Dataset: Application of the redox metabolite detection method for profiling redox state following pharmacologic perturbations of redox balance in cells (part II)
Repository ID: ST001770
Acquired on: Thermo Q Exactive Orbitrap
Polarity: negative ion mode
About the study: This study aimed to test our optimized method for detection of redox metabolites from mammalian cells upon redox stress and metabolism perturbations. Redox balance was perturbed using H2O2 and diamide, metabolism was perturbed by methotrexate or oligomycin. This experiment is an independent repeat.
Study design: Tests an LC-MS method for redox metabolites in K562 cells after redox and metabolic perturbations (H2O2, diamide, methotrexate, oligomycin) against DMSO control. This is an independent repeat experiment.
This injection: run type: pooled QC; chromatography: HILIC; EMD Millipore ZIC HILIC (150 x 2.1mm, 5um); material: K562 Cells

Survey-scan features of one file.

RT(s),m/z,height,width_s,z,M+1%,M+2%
9,135.945,1.8e5,85,-,-,-
15,117.929,2.9e5,25,-,-,-
15,195.906,7.0e4,27,-,-,-
17,115.076,3.6e5,6,-,-,-
17,136.892,5.9e4,13,-,-,-
36,91.022,8.4e5,8,-,-,-
41,143.108,5.9e5,5,-,-,-
47,91.022,7.9e5,8,-,-,-
47,81.046,7.1e5,33,-,-,-
47,143.108,6.5e5,5,-,-,-
48,115.076,3.5e5,14,-,-,-
57,130.931,5.9e4,59,-,-,-
59,117.929,8.2e5,12,-,-,-
61,91.022,8.2e5,24,-,-,-
61,178.903,3.1e5,37,-,-,-
61,146.966,2.4e5,51,-,-,-
61,133.945,1.8e5,31,-,-,-
61,129.092,1.8e5,53,-,-,-
61,201.906,1.1e5,21,-,-,-
61,290.945,9.2e4,37,1,13,-
61,99.926,8.7e4,42,-,-,-
61,161.914,8.2e4,26,-,-,-
61,272.883,7.2e4,27,-,-,-
61,194.877,6.5e4,42,-,-,-
61,139.911,5.7e4,31,-,-,-
62,256.846,1.8e5,8,-,-,-
63,138.911,3.8e5,13,-,-,-
63,114.934,3.6e5,20,-,-,-
63,216.854,2.4e5,15,-,-,-
63,244.875,2.3e5,40,-,-,-
63,118.927,2.0e5,39,-,-,-
63,156.921,1.2e5,37,-,-,-
63,284.867,1.1e5,38,-,-,-
63,278.828,1.0e5,10,-,-,-
63,260.849,9.2e4,28,-,-,-
63,300.810,7.8e4,11,-,-,-
65,143.108,6.3e5,19,-,-,-
65,316.891,1.0e5,39,-,-,-
65,350.840,5.8e4,40,-,-,-
68,115.076,3.6e5,9,-,-,-
72,134.895,5.0e5,26,-,-,-
74,194.906,8.7e5,41,-,-,-
74,136.892,1.5e5,28,-,-,-
74,195.906,1.3e5,41,-,-,-
74,86.000,6.9e4,41,-,-,-
79,89.024,2.7e5,71,-,-,-
81,114.934,2.6e5,20,-,-,-
81,118.005,2.2e5,57,-,-,-
83,300.841,5.8e4,40,-,-,-
85,143.108,6.0e5,13,-,-,-
85,128.035,3.1e5,24,1,6,-
87,81.046,7.1e5,11,-,-,-
87,272.019,6.1e4,16,-,-,-
96,885.555,9.8e5,9,1,55,-
96,835.537,7.8e5,9,-,-,-
96,465.305,3.4e5,6,1,31,-
96,911.569,2.1e5,9,-,-,-
96,136.892,1.5e5,11,-,-,-
96,463.265,1.2e5,5,-,-,-
96,416.762,1.1e5,6,2,49,-
96,379.754,8.5e4,6,-,-,-
96,417.769,7.3e4,5,-,-,-
96,392.762,6.8e4,6,-,-,-
96,393.375,6.6e4,6,-,-,-
96,647.249,6.3e4,5,-,-,-
97,287.143,3.4e5,8,-,-,-
98,883.540,9.0e5,9,1,46,-
98,861.555,8.6e5,11,1,58,-
98,746.516,7.4e5,11,-,-,-
98,760.519,6.1e5,11,-,-,-
98,239.060,5.3e5,18,-,-,-
98,788.551,4.0e5,11,-,-,-
98,762.515,3.7e5,13,1,62,-
98,786.534,3.7e5,9,1,53,-
98,833.521,3.5e5,9,-,-,-
98,280.135,3.3e5,7,2,40,-
98,945.359,2.9e5,9,-,-,-
98,365.343,2.8e5,9,-,-,-
98,272.119,2.7e5,9,-,-,-
98,765.530,2.6e5,11,-,-,-
98,587.396,2.3e5,8,-,-,-
98,393.770,1.4e5,6,-,-,-
98,366.346,1.3e5,5,-,-,-
98,429.374,1.1e5,5,-,-,-
98,391.359,9.0e4,5,-,-,-
98,489.278,8.6e4,4,-,-,-
98,462.257,8.2e4,6,2,68,-
98,277.144,6.8e4,4,-,-,-
98,286.135,6.5e4,4,-,-,-
98,635.418,6.3e4,6,-,-,-
98,409.263,6.1e4,6,-,-,-
98,685.437,5.8e4,9,-,-,-
99,243.124,9.4e5,9,1,17,-
99,545.384,5.1e5,9,1,42,12
99,641.444,3.6e5,10,1,52,-
99,675.451,1.6e5,6,-,-,-
99,425.258,1.5e5,9,-,-,-
99,465.289,1.5e5,8,-,-,-
99,659.455,1.5e5,10,1,60,-
99,684.266,1.0e5,9,-,-,-
99,656.428,9.7e4,6,-,-,-
99,689.430,9.0e4,6,-,-,-
99,604.358,6.3e4,4,-,-,-
100,701.431,1.0e6,9,1,55,-
100,536.505,9.0e5,7,1,35,-
100,866.562,8.4e5,11,-,-,-
100,868.576,8.4e5,17,1,67,-
100,742.543,8.2e5,36,1,48,-
100,844.577,8.0e5,28,1,48,-
100,113.061,6.3e5,9,-,-,-
100,397.227,5.1e5,9,1,29,-
100,894.591,4.9e5,15,-,-,-
100,129.056,4.7e5,9,-,-,-
100,699.500,4.2e5,32,-,-,-
100,337.206,3.9e5,10,1,22,-
100,892.576,3.7e5,9,-,-,-
100,87.839,3.7e5,9,-,-,-
100,91.178,3.2e5,34,-,-,-
100,381.232,3.1e5,6,-,-,-
100,325.166,3.0e5,11,-,-,-
100,313.079,2.9e5,12,-,-,-
100,89.280,2.6e5,9,-,-,-
100,688.496,2.6e5,26,-,-,-
100,87.837,2.6e5,9,-,-,-
100,179.108,2.4e5,9,-,-,-
100,89.279,2.3e5,9,-,-,-
100,91.176,2.3e5,34,-,-,-
100,673.437,2.3e5,7,1,52,-
100,311.296,2.3e5,6,-,-,-
100,715.516,2.2e5,11,-,-,-
100,485.280,1.8e5,6,-,-,-
100,817.513,1.6e5,9,-,-,-
100,449.250,1.6e5,9,-,-,-
100,337.312,1.5e5,6,-,-,-
100,185.082,1.4e5,9,-,-,-
100,508.474,1.4e5,6,-,-,-
100,287.644,1.3e5,6,-,-,-
100,698.562,1.2e5,10,1,60,-
100,672.499,1.2e5,33,-,-,-
100,326.169,1.2e5,4,-,-,-
100,463.343,1.0e5,6,-,-,-
100,221.155,1.0e5,6,-,-,-
100,697.295,9.2e4,5,-,-,-
100,469.284,9.0e4,5,-,-,-
100,633.367,8.9e4,6,-,-,-
100,311.160,8.9e4,8,-,-,-
100,407.365,8.5e4,4,-,-,-
100,313.165,8.5e4,6,-,-,-
100,739.513,8.5e4,9,-,-,-
100,335.296,8.2e4,4,-,-,-
100,377.237,8.1e4,4,-,-,-
100,698.489,8.1e4,6,-,-,-
100,467.305,7.8e4,6,-,-,-
100,383.353,7.5e4,4,-,-,-
100,690.434,7.2e4,6,-,-,-
100,686.482,7.1e4,6,-,-,-
100,513.311,6.5e4,6,-,-,-
100,234.158,6.5e4,5,-,-,-
100,390.269,6.2e4,4,-,-,-
101,353.201,1.0e6,10,1,14,-
101,559.366,5.4e5,7,1,36,-
101,534.489,5.3e5,9,1,48,-
101,336.328,5.1e5,9,-,-,-
101,698.517,1.3e5,9,-,-,-
101,426.968,1.1e5,14,-,-,-
101,329.249,1.0e5,6,-,-,-
101,672.472,1.0e5,22,-,-,-
102,722.517,7.6e5,19,1,46,-
102,842.562,7.0e5,21,1,47,-
102,767.533,6.7e5,26,-,-,-
102,573.344,5.6e5,9,1,41,-
102,87.725,5.5e5,9,-,-,-
102,716.527,4.6e5,11,-,-,-
102,297.244,4.4e5,14,-,-,-
102,388.156,3.4e5,11,-,-,-
102,326.188,3.0e5,10,-,-,-
102,840.546,3.0e5,9,-,-,-
102,309.280,2.7e5,12,-,-,-
102,327.233,2.7e5,10,-,-,-
102,312.172,2.6e5,16,-,-,-
102,441.253,2.6e5,10,-,-,-
102,828.579,2.5e5,9,-,-,-
102,340.204,2.3e5,12,-,-,-
102,655.423,2.3e5,7,-,-,-
102,832.611,2.1e5,6,-,-,-
102,274.124,2.1e5,13,-,-,-
102,758.575,2.0e5,9,-,-,-
102,644.602,1.9e5,12,-,-,-
102,509.289,1.9e5,6,-,-,-
102,603.355,1.6e5,6,-,-,-
102,94.068,1.6e5,9,-,-,-
102,321.211,1.5e5,8,-,-,-
102,307.264,1.4e5,4,-,-,-
102,645.605,1.3e5,6,-,-,-
102,321.174,1.3e5,4,-,-,-
102,529.305,9.8e4,9,-,-,-
102,235.134,8.5e4,4,-,-,-
104,297.153,4.2e5,14,-,-,-
104,259.111,2.8e5,15,-,-,-
104,689.480,8.1e4,6,-,-,-
104,269.249,5.5e5,7,-,-,-
104,299.259,5.4e5,11,-,-,-
104,279.233,4.3e5,12,1,28,-
104,673.485,3.7e5,15,-,-,-
104,806.560,3.7e5,21,-,-,-
104,738.496,3.5e5,8,-,-,-
104,233.155,3.2e5,16,-,-,-
104,206.163,3.0e5,13,-,-,-
104,456.964,2.4e5,3,-,-,-
104,645.452,2.3e5,17,-,-,-
104,293.143,2.2e5,12,-,-,-
104,267.233,2.2e5,12,-,-,-
104,422.230,2.2e5,8,-,-,-
104,269.212,2.2e5,11,-,-,-
104,671.468,2.1e5,22,-,-,-
104,697.485,1.9e5,13,-,-,-
104,308.990,1.8e5,12,-,-,-
104,383.009,1.7e5,5,-,-,-
104,646.617,1.5e5,8,-,-,-
104,337.013,1.5e5,9,-,-,-
104,343.171,1.3e5,4,-,-,-
104,227.016,1.2e5,11,-,-,-
104,240.059,1.2e5,6,-,-,-
104,257.982,9.5e4,4,-,-,-
106,382.998,2.3e5,6,-,-,-
107,440.953,9.1e5,11,-,-,-
107,806.596,8.4e5,34,-,-,-
107,180.013,8.2e5,11,-,-,-
107,761.550,5.7e5,15,-,-,-
107,265.029,4.0e5,7,-,-,-
107,305.019,3.9e5,7,-,-,-
107,259.985,3.9e5,7,-,-,-
107,168.966,3.3e5,8,-,-,-
107,522.921,3.3e5,11,-,-,-
107,874.624,3.2e5,13,-,-,-
107,407.166,3.1e5,5,-,-,-
107,319.987,1.7e5,6,-,-,-
107,289.025,1.7e5,8,-,-,-
107,251.013,1.6e5,9,-,-,-
108,275.979,7.3e5,8,-,-,-
108,276.988,5.7e5,8,-,-,-
108,506.978,2.4e5,6,-,-,-
108,623.323,8.5e4,13,-,-,-
108,305.976,7.6e4,6,-,-,-
108,492.964,5.9e4,11,-,-,-
109,391.025,1.1e6,7,1,27,-
109,334.994,1.0e6,8,1,16,-
109,274.000,9.6e5,7,-,-,-
109,260.992,8.6e5,9,-,-,-
109,422.973,6.5e5,8,-,-,-
109,480.310,6.2e5,14,-,-,-
109,224.002,5.9e5,11,-,-,-
109,290.991,5.7e5,7,-,-,-
109,291.125,5.6e5,13,2,39,-
109,271.228,5.1e5,11,-,-,-
109,714.512,4.5e5,21,-,-,-
109,804.581,3.8e5,41,1,48,-
109,167.005,3.6e5,11,-,-,-
109,293.645,3.6e5,6,-,-,-
109,322.998,3.4e5,8,-,-,-
109,151.981,3.2e5,11,-,-,-
109,123.999,3.1e5,11,-,-,-
109,585.362,3.0e5,15,-,-,-
109,343.261,2.8e5,11,-,-,-
109,185.969,2.7e5,13,-,-,-
109,599.322,2.7e5,6,-,-,-
109,616.474,2.6e5,17,-,-,-
109,223.029,2.5e5,13,-,-,-
109,674.489,2.5e5,25,-,-,-
109,225.186,2.4e5,8,-,-,-
109,105.751,2.2e5,8,-,-,-
109,242.221,2.2e5,11,-,-,-
109,412.972,2.2e5,4,-,-,-
109,426.987,2.2e5,11,-,-,-
109,277.145,1.9e5,8,-,-,-
109,239.129,1.8e5,8,-,-,-
109,597.305,1.8e5,13,-,-,-
109,376.251,1.8e5,8,-,-,-
109,524.300,1.6e5,9,-,-,-
109,241.020,1.5e5,6,-,-,-
109,377.010,1.4e5,4,-,-,-
109,303.233,1.4e5,15,-,-,-
110,522.284,2.4e5,13,-,-,-
110,313.239,6.7e4,9,-,-,-
111,350.985,3.9e5,11,-,-,-
111,409.010,3.6e5,8,-,-,-
111,481.039,3.5e5,9,-,-,-
111,464.315,2.6e5,15,-,-,-
111,101.061,2.0e5,110,-,-,-
111,351.128,2.0e5,4,-,-,-
111,433.237,1.9e5,6,-,-,-
111,604.329,1.9e5,4,-,-,-
111,508.905,1.9e5,7,-,-,-
111,226.181,1.7e5,4,-,-,-
111,251.483,1.6e5,11,-,-,-
111,334.982,1.5e5,13,-,-,-
111,416.948,1.5e5,8,-,-,-
111,598.309,1.3e5,6,-,-,-
111,244.998,1.1e5,6,-,-,-
111,257.990,9.6e4,13,-,-,-
112,458.969,4.1e5,12,1,21,-
112,272.124,1.5e5,13,-,-,-
113,582.343,9.6e5,12,1,31,-
113,456.973,9.1e5,11,-,-,-
113,349.977,6.2e5,9,-,-,-
113,849.611,4.5e5,21,-,-,-
113,639.901,4.1e5,10,-,-,-
113,778.565,3.9e5,32,-,-,-
113,138.020,3.3e5,15,-,-,-
113,452.279,3.2e5,17,-,-,-
113,367.065,2.8e5,9,-,-,-
113,354.102,2.6e5,9,-,-,-
113,457.237,2.0e5,13,-,-,-
113,437.268,1.7e5,6,-,-,-
113,117.019,1.6e5,9,-,-,-
113,273.478,1.5e5,6,-,-,-
113,238.128,1.4e5,6,-,-,-
113,630.345,1.3e5,4,-,-,-
113,335.223,1.2e5,4,-,-,-
113,320.604,1.2e5,6,-,-,-
113,323.081,8.6e4,19,-,-,-
113,334.972,8.2e4,4,-,-,-
113,315.254,7.3e4,4,-,-,-
114,584.358,8.9e5,18,-,-,-
114,436.284,5.1e5,18,1,22,-
114,435.253,3.5e5,14,-,-,-
114,253.145,6.7e4,4,-,-,-
115,764.569,6.8e5,32,1,35,-
115,185.155,6.2e5,11,-,-,-
115,258.007,5.5e5,11,-,-,-
115,236.484,2.6e5,3,-,-,-
115,365.118,2.5e5,8,-,-,-
115,332.975,2.2e5,9,-,-,-
115,329.234,2.0e5,11,-,-,-
115,483.170,1.9e5,9,-,-,-
115,239.140,1.6e5,6,-,-,-
115,273.133,1.2e5,6,-,-,-
115,515.990,9.5e4,6,-,-,-
115,523.288,8.4e4,6,-,-,-
115,401.267,7.6e4,14,-,-,-
115,586.365,7.1e4,6,-,-,-
115,540.330,6.9e4,6,-,-,-
115,610.376,6.8e4,6,-,-,-
117,354.962,6.9e5,9,-,-,-
117,409.237,4.8e5,12,-,-,-
117,478.294,4.3e5,21,-,-,-
117,807.600,3.5e5,36,-,-,-
117,320.102,2.8e5,10,-,-,-
117,376.973,2.5e5,5,-,-,-
117,554.312,2.2e5,11,-,-,-
117,356.960,2.2e5,6,-,-,-
117,281.059,1.6e5,6,-,-,-
117,462.299,1.3e5,11,-,-,-
117,474.134,1.2e5,8,-,-,-
117,453.283,9.4e4,11,-,-,-
119,229.959,9.0e5,9,-,-,-
119,689.177,8.0e5,7,1,44,-
119,81.046,7.5e5,103,-,-,-
119,83.274,5.8e5,11,-,-,-
119,230.997,5.3e5,6,-,-,-
119,74.135,4.9e5,8,-,-,-
119,74.005,4.7e5,11,-,-,-
119,396.088,3.9e5,9,-,-,-
119,407.222,1.8e5,4,-,-,-
119,431.069,1.6e5,6,-,-,-
120,355.074,1.0e6,9,1,14,-
120,333.593,5.1e5,13,-,-,-
120,544.179,3.0e5,8,1,16,-
120,389.028,1.3e5,8,-,-,-
120,528.294,7.0e4,17,-,-,-
121,333.065,5.2e5,8,-,-,-
121,192.034,4.3e5,8,-,-,-
121,744.557,4.0e5,19,-,-,-
121,243.992,3.8e5,6,-,-,-
121,195.103,3.7e5,6,-,-,-
121,175.025,3.5e5,101,-,-,-
121,114.038,3.2e5,13,-,-,-
121,74.134,3.1e5,8,-,-,-
121,430.145,2.5e5,10,-,-,-
121,700.504,2.4e5,15,-,-,-
121,289.115,2.3e5,8,-,-,-
124,242.176,7.7e5,8,1,13,-
124,530.070,2.4e5,11,-,-,-
124,326.188,1.9e5,17,-,-,-
124,305.097,1.7e5,6,-,-,-
124,315.081,1.5e5,6,-,-,-
124,542.346,1.2e5,19,-,-,-
124,228.014,1.0e5,6,-,-,-
124,266.989,7.4e4,4,-,-,-
124,446.292,7.1e4,4,-,-,-
125,641.214,7.4e5,8,1,31,-
125,341.282,3.0e5,13,1,36,-
125,351.034,2.1e5,7,-,-,-
125,592.108,1.0e5,5,-,-,-
126,184.020,5.6e5,6,-,-,-
126,229.135,4.2e5,9,-,-,-
126,128.035,4.0e5,103,-,-,-
126,258.008,3.6e5,5,-,-,-
126,168.984,3.6e5,6,-,-,-
126,347.244,2.7e5,10,1,18,-
